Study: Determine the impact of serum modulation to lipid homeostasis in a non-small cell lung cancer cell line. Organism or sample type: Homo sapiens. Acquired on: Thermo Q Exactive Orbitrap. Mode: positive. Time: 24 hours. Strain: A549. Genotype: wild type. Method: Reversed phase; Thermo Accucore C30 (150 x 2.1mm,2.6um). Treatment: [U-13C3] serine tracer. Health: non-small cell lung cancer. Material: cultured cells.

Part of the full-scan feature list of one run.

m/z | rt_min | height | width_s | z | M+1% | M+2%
475.462 | 19.76 | 1.0e5 | 29 | - | - | -
651.554 | 19.76 | 8.9e4 | 5 | - | - | -
686.572 | 19.77 | 3.9e5 | 6 | 1 | 43 | -
549.536 | 19.77 | 3.1e5 | 20 | - | - | -
360.323 | 19.77 | 1.7e5 | 27 | - | - | -
829.652 | 19.78 | 3.8e5 | 16 | - | - | -
324.238 | 19.78 | 8.0e4 | 20 | - | - | -
506.530 | 19.80 | 5.3e5 | 5 | 1 | 36 | -
480.514 | 19.80 | 4.3e5 | 6 | 1 | 30 | -
798.602 | 19.80 | 2.7e5 | 8 | 1 | 57 | 62
778.571 | 19.80 | 1.0e5 | 17 | - | - | -
847.641 | 19.80 | 8.6e4 | 11 | - | - | -
645.273 | 19.80 | 8.1e4 | 26 | - | - | -
825.618 | 19.81 | 9.1e4 | 15 | - | - | -
922.771 | 19.81 | 8.3e4 | 9 | - | - | -
528.374 | 19.81 | 8.0e4 | 23 | - | - | -
591.562 | 19.81 | 7.8e4 | 5 | - | - | -
1263.391 | 19.82 | 2.2e5 | 6 | 1 | 110 | 68
1262.391 | 19.82 | 1.7e5 | 6 | - | - | -
550.539 | 19.82 | 1.3e5 | 24 | - | - | -
830.654 | 19.82 | 1.3e5 | 13 | - | - | -
783.608 | 19.82 | 1.1e5 | 22 | - | - | -
947.286 | 19.82 | 9.7e4 | 5 | - | - | -
850.631 | 19.82 | 8.8e4 | 8 | - | - | -
287.200 | 19.82 | 8.8e4 | 23 | - | - | -
227.022 | 19.82 | 8.2e4 | 25 | - | - | -
773.653 | 19.83 | 3.6e5 | 10 | 1 | 51 | -
934.292 | 19.83 | 2.1e5 | 6 | 1 | 89 | 71
726.541 | 19.83 | 1.1e5 | 5 | - | - | -
948.288 | 19.83 | 9.6e4 | 5 | - | - | -
493.460 | 19.83 | 9.1e4 | 11 | - | - | -
359.028 | 19.83 | 8.7e4 | 19 | - | - | -
589.555 | 19.84 | 4.9e5 | 8 | 1 | 39 | -
825.684 | 19.84 | 1.5e5 | 12 | - | - | -
957.269 | 19.84 | 7.8e4 | 5 | - | - | -
664.696 | 19.85 | 3.4e5 | 8 | 1 | 53 | -
808.666 | 19.85 | 1.1e5 | 5 | - | - | -
322.186 | 19.85 | 9.4e4 | 24 | - | - | -
826.677 | 19.86 | 3.9e5 | 6 | 1 | 61 | 47
768.530 | 19.86 | 1.1e5 | 5 | - | - | -
